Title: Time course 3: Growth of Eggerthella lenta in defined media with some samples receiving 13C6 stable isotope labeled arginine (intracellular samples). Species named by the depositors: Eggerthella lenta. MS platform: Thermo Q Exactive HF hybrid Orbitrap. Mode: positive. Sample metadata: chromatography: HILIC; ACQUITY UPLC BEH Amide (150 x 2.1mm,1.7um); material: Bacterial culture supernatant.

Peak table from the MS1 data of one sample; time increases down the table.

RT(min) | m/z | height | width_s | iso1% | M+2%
7.03 | 214.048 | 7.2e4 | 5 | - | -
7.05 | 70.065 | 3.6e5 | 6 | - | -
7.05 | 130.086 | 2.0e5 | 90 | - | -
7.05 | 73.076 | 1.8e5 | 13 | - | -
7.05 | 172.957 | 1.7e5 | 21 | - | -
7.05 | 85.076 | 1.6e5 | 23 | - | -
7.05 | 287.889 | 1.2e5 | 20 | - | -
7.05 | 84.081 | 1.1e5 | 19 | - | -
7.05 | 131.930 | 8.5e4 | 21 | - | -
7.05 | 328.916 | 6.2e4 | 17 | - | -
7.05 | 193.930 | 5.9e4 | 33 | - | -
7.05 | 119.085 | 5.1e4 | 10 | - | -
7.05 | 318.887 | 4.3e4 | 7 | - | -
7.05 | 299.913 | 3.8e4 | 7 | - | -
7.05 | 133.960 | 3.3e4 | 6 | - | -
7.06 | 214.030 | 2.1e5 | 2 | - | -
7.06 | 213.208 | 5.5e4 | 9 | - | -
7.06 | 214.211 | 3.9e4 | 11 | - | -
7.07 | 214.204 | 4.3e4 | 17 | - | -
7.08 | 199.975 | 6.1e4 | 21 | - | -
7.08 | 214.140 | 5.2e4 | 4 | - | -
7.08 | 214.133 | 4.3e4 | 7 | - | -
7.08 | 144.989 | 3.2e4 | 5 | - | -
7.08 | 169.145 | 3.2e4 | 42 | - | -
7.09 | 214.148 | 2.4e5 | 5 | - | -
7.09 | 229.155 | 1.0e5 | 4 | - | -
7.09 | 214.043 | 3.3e4 | 7 | - | -
7.11 | 204.124 | 6.0e4 | 5 | - | -
7.11 | 214.130 | 3.9e4 | 9 | - | -
7.12 | 74.095 | 1.6e5 | 3 | - | -
7.13 | 237.087 | 1.0e5 | 3 | - | -
7.13 | 214.116 | 9.3e4 | 19 | - | -
7.13 | 232.027 | 4.3e4 | 3 | - | -
7.13 | 254.008 | 3.4e4 | 5 | - | -
7.14 | 201.976 | 3.3e4 | 17 | - | -
7.15 | 70.065 | 3.4e5 | 6 | - | -
7.17 | 214.119 | 8.7e4 | 17 | - | -
7.17 | 197.168 | 5.2e4 | 31 | - | -
7.17 | 78.042 | 3.8e4 | 6 | - | -
7.17 | 212.940 | 3.2e4 | 19 | - | -
7.18 | 75.100 | 3.7e5 | 3 | - | -
7.18 | 214.146 | 2.2e5 | 10 | - | -
7.18 | 119.086 | 5.1e4 | 16 | - | -
7.18 | 200.074 | 3.3e4 | 5 | - | -
7.20 | 62.060 | 1.3e5 | 5 | - | -
7.20 | 214.126 | 4.4e4 | 5 | - | -
7.20 | 159.027 | 3.6e4 | 18 | - | -
7.21 | 214.109 | 2.5e5 | 22 | - | -
7.21 | 214.067 | 2.2e5 | 4 | - | -
7.21 | 83.060 | 8.9e4 | 7 | - | -
7.21 | 214.123 | 5.3e4 | 4 | - | -
7.21 | 196.187 | 2.9e4 | 3 | - | -
7.22 | 70.065 | 3.5e5 | 11 | - | -
7.22 | 118.069 | 3.8e4 | 17 | - | -
7.22 | 168.920 | 3.7e4 | 28 | - | -
7.22 | 305.900 | 3.5e4 | 33 | - | -
7.23 | 214.150 | 1.9e5 | 7 | - | -
7.23 | 73.076 | 1.5e5 | 11 | - | -
7.23 | 215.105 | 9.3e4 | 19 | - | -
7.23 | 196.222 | 3.0e4 | 6 | - | -
7.23 | 132.108 | 2.9e4 | 13 | - | -
7.24 | 92.037 | 1.8e5 | 15 | - | -
7.24 | 198.177 | 1.6e5 | 13 | - | -
7.24 | 209.946 | 7.1e4 | 29 | - | -
7.24 | 234.956 | 5.1e4 | 30 | - | -
7.24 | 215.077 | 4.3e4 | 9 | - | -
7.25 | 196.153 | 4.1e4 | 6 | - | -
7.27 | 214.050 | 6.4e4 | 17 | - | -
7.27 | 200.074 | 3.2e4 | 8 | - | -
7.28 | 90.055 | 2.4e5 | 11 | - | -
7.28 | 187.058 | 1.3e5 | 3 | - | -
7.28 | 236.939 | 5.5e4 | 30 | - | -
7.30 | 117.102 | 9.7e4 | 29 | - | -
7.31 | 214.125 | 5.6e4 | 7 | - | -
7.31 | 214.057 | 5.2e4 | 7 | - | -
7.31 | 75.094 | 4.9e4 | 16 | - | -
7.31 | 214.041 | 4.1e4 | 11 | - | -
7.32 | 196.180 | 1.1e5 | 13 | - | -
7.32 | 198.196 | 3.8e4 | 7 | - | -
7.32 | 160.116 | 2.9e4 | 15 | - | -
7.33 | 214.148 | 2.3e5 | 12 | 13 | -
7.33 | 95.049 | 1.7e5 | 4 | - | -
7.33 | 64.016 | 8.1e4 | 13 | - | -
7.33 | 122.081 | 7.8e4 | 32 | - | -
7.33 | 215.104 | 7.4e4 | 16 | - | -
7.33 | 139.050 | 4.7e4 | 8 | - | -
7.33 | 74.108 | 4.3e4 | 10 | - | -
7.33 | 159.027 | 3.1e4 | 5 | - | -
7.34 | 102.128 | 3.2e5 | 34 | - | -
7.34 | 150.058 | 1.8e5 | 44 | - | -
7.34 | 214.029 | 1.3e5 | 7 | - | -
7.34 | 314.850 | 3.2e4 | 29 | - | -
7.34 | 230.085 | 3.2e4 | 40 | - | -
7.35 | 144.985 | 6.2e4 | 6 | - | -
7.35 | 214.053 | 4.1e4 | 6 | - | -
7.35 | 214.047 | 2.9e4 | 7 | - | -
7.37 | 138.055 | 3.9e5 | 3 | 9 | -
7.37 | 121.065 | 6.1e4 | 48 | - | -
7.37 | 78.042 | 3.5e4 | 7 | - | -
7.37 | 220.892 | 3.2e4 | 27 | - | -
7.38 | 200.074 | 3.0e4 | 11 | - | -
7.39 | 121.966 | 2.7e5 | 24 | - | -
7.39 | 95.049 | 1.9e5 | 19 | - | -
7.39 | 214.151 | 1.1e5 | 3 | - | -
7.39 | 109.076 | 3.3e4 | 47 | - | -
7.40 | 119.086 | 4.2e4 | 7 | - | -
7.40 | 145.979 | 3.1e4 | 12 | - | -
7.40 | 212.940 | 3.1e4 | 17 | - | -
7.42 | 70.065 | 3.1e5 | 5 | - | -
7.42 | 60.045 | 1.6e5 | 14 | - | -
7.43 | 85.076 | 1.2e5 | 6 | - | -
7.43 | 139.050 | 4.6e4 | 6 | - | -
7.44 | 102.128 | 2.7e5 | 6 | - | -
7.44 | 214.071 | 2.5e5 | 5 | - | -
7.44 | 214.145 | 1.9e5 | 6 | - | -
7.44 | 158.024 | 8.2e4 | 5 | - | -
7.44 | 117.139 | 7.9e4 | 19 | - | -
7.45 | 70.065 | 2.7e5 | 2 | - | -
7.45 | 73.076 | 1.2e5 | 5 | - | -
7.45 | 84.081 | 1.2e5 | 3 | - | -
7.45 | 214.972 | 1.1e5 | 3 | - | -
7.45 | 213.213 | 1.0e5 | 3 | - | -
7.45 | 95.060 | 3.4e4 | 14 | - | -
7.48 | 122.064 | 5.9e4 | 4 | - | -
7.48 | 105.037 | 4.6e4 | 4 | - | -
7.50 | 214.034 | 1.3e5 | 2 | - | -
7.51 | 214.122 | 4.8e4 | 10 | - | -
7.52 | 70.065 | 2.7e5 | 5 | - | -
7.52 | 84.081 | 1.3e5 | 5 | 9 | -
7.52 | 105.070 | 1.1e5 | 84 | - | -
7.52 | 215.105 | 7.8e4 | 15 | - | -
7.52 | 140.996 | 5.0e4 | 10 | - | -
7.52 | 214.057 | 4.1e4 | 6 | - | -
7.53 | 194.118 | 3.1e5 | 35 | 17 | -
7.53 | 111.092 | 1.7e5 | 29 | - | -
7.53 | 151.109 | 5.3e4 | 4 | - | -
7.53 | 214.119 | 4.7e4 | 7 | - | -
7.53 | 119.086 | 3.8e4 | 3 | - | -
7.53 | 215.035 | 3.1e4 | 5 | - | -
7.54 | 146.093 | 2.5e5 | 5 | 5 | -
7.54 | 102.128 | 1.9e5 | 5 | - | -
7.54 | 97.969 | 6.8e4 | 5 | - | -
7.54 | 231.130 | 4.4e4 | 7 | - | -
7.55 | 198.196 | 3.5e4 | 8 | - | -
7.59 | 90.977 | 9.8e4 | 9 | - | -
7.60 | 196.166 | 1.5e5 | 5 | - | -
7.60 | 142.948 | 8.8e4 | 24 | - | -
7.60 | 381.870 | 3.2e4 | 10 | - | -
7.61 | 214.149 | 1.6e5 | 4 | - | -
7.61 | 198.181 | 7.4e4 | 7 | - | -
7.61 | 214.130 | 5.5e4 | 8 | - | -
7.61 | 195.123 | 4.0e4 | 4 | - | -
7.62 | 231.111 | 8.4e4 | 5 | - | -
7.62 | 216.081 | 6.5e4 | 5 | - | -
7.62 | 182.082 | 2.9e4 | 10 | - | -
7.63 | 164.930 | 1.0e5 | 18 | - | -
7.63 | 76.076 | 3.9e4 | 13 | - | -
7.63 | 146.137 | 2.9e4 | 12 | - | -
7.64 | 120.104 | 3.8e5 | 34 | - | -
7.64 | 64.016 | 2.3e5 | 5 | - | -
7.64 | 102.128 | 2.2e5 | 5 | - | -
7.64 | 136.076 | 1.3e5 | 70 | - | -
7.64 | 73.076 | 1.1e5 | 11 | - | -
7.64 | 83.060 | 9.0e4 | 37 | - | -
7.65 | 200.075 | 3.0e4 | 15 | - | -
7.66 | 214.977 | 4.9e4 | 21 | - | -
7.66 | 87.044 | 4.7e4 | 9 | - | -
7.66 | 160.035 | 4.1e4 | 7 | - | -
7.67 | 70.065 | 3.7e5 | 8 | - | -
7.67 | 104.071 | 2.3e5 | 13 | - | -
7.67 | 162.113 | 2.3e5 | 6 | - | -
7.67 | 84.081 | 1.5e5 | 12 | - | -
7.67 | 214.133 | 4.5e4 | 7 | - | -
7.67 | 252.045 | 3.9e4 | 9 | - | -
7.67 | 141.066 | 3.5e4 | 12 | - | -
7.69 | 214.123 | 4.1e4 | 3 | - | -
7.69 | 162.050 | 3.3e4 | 5 | - | -
7.71 | 64.016 | 2.0e5 | 6 | - | -
7.71 | 218.152 | 8.8e4 | 11 | - | -
7.71 | 215.104 | 7.7e4 | 12 | - | -
7.71 | 566.890 | 6.7e4 | 5 | - | -
7.71 | 440.870 | 5.1e4 | 10 | - | -
7.71 | 158.093 | 4.0e4 | 5 | - | -
7.71 | 198.196 | 3.9e4 | 4 | - | -
7.71 | 214.312 | 3.7e4 | 9 | - | -
7.71 | 634.877 | 3.6e4 | 3 | - | -
7.72 | 362.926 | 2.5e5 | 7 | - | -
7.72 | 95.049 | 1.9e5 | 5 | - | -
7.72 | 430.914 | 1.9e5 | 6 | - | -
7.72 | 294.939 | 1.5e5 | 7 | - | -
7.72 | 198.177 | 1.4e5 | 28 | - | -
7.72 | 86.060 | 1.3e5 | 117 | - | -
7.72 | 498.902 | 9.8e4 | 5 | - | -
7.72 | 146.118 | 9.4e4 | 7 | - | -
7.72 | 119.086 | 3.8e4 | 13 | - | -
7.72 | 238.068 | 3.3e4 | 7 | - | -
7.72 | 183.150 | 3.2e4 | 45 | - | -
7.72 | 220.168 | 3.1e4 | 11 | - | -
7.73 | 158.964 | 2.5e5 | 9 | - | -
7.73 | 73.076 | 1.2e5 | 10 | - | -
